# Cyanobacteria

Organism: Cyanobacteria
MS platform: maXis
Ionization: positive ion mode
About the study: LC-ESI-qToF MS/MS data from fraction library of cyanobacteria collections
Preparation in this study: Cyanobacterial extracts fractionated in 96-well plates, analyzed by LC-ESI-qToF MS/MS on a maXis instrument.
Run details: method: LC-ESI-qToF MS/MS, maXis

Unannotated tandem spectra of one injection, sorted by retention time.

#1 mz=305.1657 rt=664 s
ProductMz,abundance
162.909,0.33
190.981,0.33
235.132,0.27
238.916,0.25
259.131,0.21
280.914,0.21
303.103,0.41
303.144,1.00

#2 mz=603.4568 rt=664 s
ProductMz,abundance
184.894,0.11
193.117,0.19
201.179,0.11
207.101,0.12
226.956,0.25
235.094,1.00
236.093,0.17
295.160,0.11
352.816,0.11
362.934,0.10
371.172,0.11
375.282,0.11
456.824,0.11
468.429,0.10
489.786,0.11
507.571,0.10
535.426,0.14
600.393,0.11

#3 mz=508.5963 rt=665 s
ProductMz,abundance
96.053,0.38
177.105,0.38
199.003,0.40
216.946,0.51
229.125,0.44
242.279,0.42
256.297,0.40
257.314,0.42
269.308,0.38
284.326,0.42
306.895,0.41
323.733,0.48
371.160,0.53
437.228,0.47
439.152,0.53
505.378,0.75
506.425,1.00
506.561,0.56

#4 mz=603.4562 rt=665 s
ProductMz,abundance
146.115,0.11
165.093,0.09
216.255,0.09
226.954,0.19
233.179,0.08
235.093,1.00
236.099,0.28
237.110,0.09
285.068,0.09
321.667,0.09
363.922,0.09
387.204,0.08
415.346,0.09
540.007,0.09
600.446,0.16
601.414,0.13
601.450,0.10
601.632,0.09

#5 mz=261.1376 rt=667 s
ProductMz,abundance
150.988,0.98
164.135,0.84
188.975,0.70
242.125,0.70
255.116,1.00
259.116,0.91

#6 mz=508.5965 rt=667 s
ProductMz,abundance
129.081,0.57
164.066,0.56
184.891,0.71
200.108,0.58
226.950,0.87
297.180,0.66
371.158,0.82
402.982,0.65
432.232,0.59
440.146,0.62
441.302,1.00
442.298,0.90
447.336,0.57
449.439,0.58
459.383,0.58
468.281,0.57
506.092,0.72
506.428,0.94

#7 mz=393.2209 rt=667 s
ProductMz,abundance
158.965,0.76
220.868,0.78
226.946,0.78
237.251,0.96
275.165,1.00
361.689,0.87
390.358,0.98
390.696,0.87
391.161,0.87

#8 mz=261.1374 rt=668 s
ProductMz,abundance
166.087,0.40
188.986,0.75
217.885,0.37
259.033,0.50
259.072,0.70
259.105,1.00
259.278,0.44

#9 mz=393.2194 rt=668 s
ProductMz,abundance
135.099,0.65
158.963,1.00
189.128,0.54
217.095,0.52
221.111,0.51
226.950,0.41
322.964,0.42
323.222,0.42
332.102,0.54
353.362,0.42
390.378,0.43
391.197,0.49
391.224,0.57

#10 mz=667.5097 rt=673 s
ProductMz,abundance
158.963,0.76
226.950,1.00
228.960,0.30
275.167,0.31
311.281,0.30
347.264,0.29
362.922,0.49
369.277,0.32
430.907,0.77
436.946,0.31
498.896,0.43
499.909,0.30
622.508,0.34
661.565,0.32
663.825,0.42
664.938,0.30
665.430,0.49
665.549,0.31

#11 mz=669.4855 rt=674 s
ProductMz,abundance
158.965,0.58
226.952,1.00
227.954,0.43
239.232,0.28
265.963,0.34
311.297,0.58
317.142,0.30
334.277,0.31
362.923,0.62
537.910,0.38
622.541,0.26
625.554,0.26
626.535,0.37
662.609,0.27
666.548,0.28
666.983,0.66
667.405,0.75
667.491,0.72

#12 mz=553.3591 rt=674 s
ProductMz,abundance
216.931,0.12
282.308,0.08
353.182,0.07
441.219,0.19
442.220,0.09
464.523,0.08
483.476,0.07
496.520,0.08
497.278,1.00
497.369,0.07
498.057,0.08
498.282,0.26
499.283,0.17
550.479,0.15
550.627,0.12
551.353,0.38
551.451,0.12
551.625,0.19

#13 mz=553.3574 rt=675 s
ProductMz,abundance
441.214,0.11
497.277,1.00
498.282,0.47
499.282,0.07
550.625,0.07
551.355,0.17
551.628,0.06

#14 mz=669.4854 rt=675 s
ProductMz,abundance
226.948,1.00
265.956,0.34
279.214,0.29
284.301,0.36
311.294,0.40
355.147,0.31
362.925,0.73
368.961,0.31
430.908,0.47
434.829,0.28
598.889,0.28
601.400,0.31
635.879,0.28
666.326,0.29
666.968,0.28
667.394,0.47
667.488,0.46
667.710,0.30

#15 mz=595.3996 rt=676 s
ProductMz,abundance
158.959,0.08
184.891,0.12
226.947,0.24
253.868,0.10
320.863,0.12
362.926,0.10
430.929,0.09
441.212,0.25
467.376,0.09
478.764,0.09
497.277,1.00
498.283,0.49
525.296,0.11
553.344,0.20
554.348,0.20
555.346,0.09
592.461,0.10
593.450,0.16

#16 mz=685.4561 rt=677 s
ProductMz,abundance
128.959,0.11
158.963,0.12
205.125,0.09
207.010,0.10
226.949,0.14
233.112,0.09
271.074,0.11
359.222,0.10
393.340,0.10
402.419,0.10
535.414,0.10
547.477,0.09
565.751,0.10
632.367,0.11
636.387,0.10
681.096,0.11
683.427,1.00
683.566,0.22

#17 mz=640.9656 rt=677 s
ProductMz,abundance
235.091,0.11
244.055,0.10
273.254,0.11
282.259,0.11
283.262,0.10
327.223,0.10
339.369,0.09
362.928,0.12
363.148,0.10
371.166,0.17
386.240,0.10
507.155,0.11
575.511,0.11
593.622,0.14
637.551,0.09
638.446,0.14
638.734,0.11
639.402,1.00

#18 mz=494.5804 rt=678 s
ProductMz,abundance
149.813,0.24
159.002,0.32
184.943,0.24
227.007,1.00
295.063,0.25
352.987,0.27
363.019,0.37
366.285,0.22
381.300,0.26
421.002,0.25
442.440,0.25
451.471,0.22
457.496,0.28
463.909,0.23
491.420,0.44
491.458,0.23
492.669,0.53

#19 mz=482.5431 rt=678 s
ProductMz,abundance
159.005,0.05
160.114,0.06
167.076,0.06
274.344,0.06
385.337,0.04
389.309,0.05
440.249,0.05
441.408,0.11
441.450,0.07
441.917,0.05
442.406,0.07
455.166,0.05
455.480,0.04
465.454,0.06
480.671,1.00
480.752,0.05
480.915,0.07
481.041,0.06

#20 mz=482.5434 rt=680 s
ProductMz,abundance
217.021,0.06
234.924,0.06
287.200,0.07
300.811,0.07
323.353,0.06
345.107,0.06
371.352,0.06
411.431,0.06
417.161,0.09
425.365,0.06
441.524,0.13
463.359,0.09
464.563,0.07
465.760,0.07
479.218,0.06
480.664,0.10
480.794,1.00
480.882,0.06

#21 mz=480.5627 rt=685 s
ProductMz,abundance
199.180,0.32
227.066,0.30
257.090,0.31
321.794,0.30
340.195,0.29
343.393,0.31
372.247,0.31
379.371,0.28
419.388,0.26
441.520,1.00
446.002,0.27
446.503,0.36
455.172,0.27
464.679,0.32
464.771,0.57
478.675,0.28
478.719,0.26
478.772,0.43

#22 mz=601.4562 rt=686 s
ProductMz,abundance
134.137,0.22
159.047,0.32
200.238,0.19
227.067,1.00
263.255,0.24
266.092,0.20
295.084,0.24
345.384,0.22
363.112,0.42
401.155,0.19
431.126,0.43
503.562,0.19
543.571,0.22
588.808,0.19
598.620,0.21
598.757,0.22
599.630,0.19
599.761,0.49

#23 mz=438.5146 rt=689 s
ProductMz,abundance
97.103,0.81
127.143,0.56
156.169,0.57
158.972,0.54
166.094,0.71
167.042,0.60
214.261,0.65
226.953,0.68
242.282,0.66
247.816,0.65
270.320,0.65
313.223,0.57
360.320,0.62
371.161,1.00
390.853,0.66
413.003,0.59
419.247,0.56
436.666,0.66

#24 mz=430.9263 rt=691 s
ProductMz,abundance
100.032,0.06
138.052,0.07
158.961,0.28
177.115,0.07
182.892,0.07
184.893,0.10
189.010,0.06
226.951,1.00
226.996,0.06
228.956,0.13
292.957,0.09
294.940,0.06
344.166,0.07
376.218,0.06
383.265,0.07
428.701,0.07
429.314,0.08
429.373,0.12

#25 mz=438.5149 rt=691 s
ProductMz,abundance
139.151,0.56
149.130,0.61
200.199,0.56
213.180,0.49
214.250,0.48
242.280,0.60
252.879,0.43
258.755,0.54
371.153,1.00
435.203,0.52

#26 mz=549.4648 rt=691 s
ProductMz,abundance
228.236,0.44
237.186,0.47
249.212,0.51
252.199,0.42
279.226,0.55
375.331,0.52
377.339,0.46
419.382,0.65
459.412,0.47
464.524,0.65
481.259,1.00
493.539,0.49
518.433,0.62
519.430,0.65
546.451,0.45
546.601,0.43
547.370,0.50
547.425,0.64

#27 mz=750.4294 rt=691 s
ProductMz,abundance
226.952,0.08
375.200,0.05
390.251,0.07
446.886,0.06
585.417,0.06
683.431,0.06
694.336,0.07
695.335,0.05
709.379,1.00
710.379,0.39
711.380,0.52
712.384,0.16
746.539,0.06
746.846,0.12
747.539,0.07
747.584,0.09
747.856,0.11
748.572,0.09

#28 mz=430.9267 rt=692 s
ProductMz,abundance
113.096,0.05
158.967,0.12
226.950,1.00
227.954,0.11
228.959,0.06
252.879,0.05
294.935,0.05
311.303,0.05
320.861,0.06
342.112,0.05
362.930,0.09
390.279,0.05
428.239,0.08
428.299,0.08
428.359,0.05
428.738,0.05
429.171,0.05
429.292,0.08

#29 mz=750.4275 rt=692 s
ProductMz,abundance
226.953,0.09
302.303,0.06
397.118,0.06
494.556,0.06
632.451,0.07
683.426,0.06
693.347,0.07
695.349,0.07
709.378,1.00
710.383,0.52
711.380,0.51
712.385,0.22
713.379,0.06
746.834,0.07
747.521,0.07
747.846,0.08
748.504,0.06
748.848,0.10

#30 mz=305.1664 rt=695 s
ProductMz,abundance
260.883,0.48
264.014,0.46
303.105,1.00
303.138,0.38
303.194,0.38
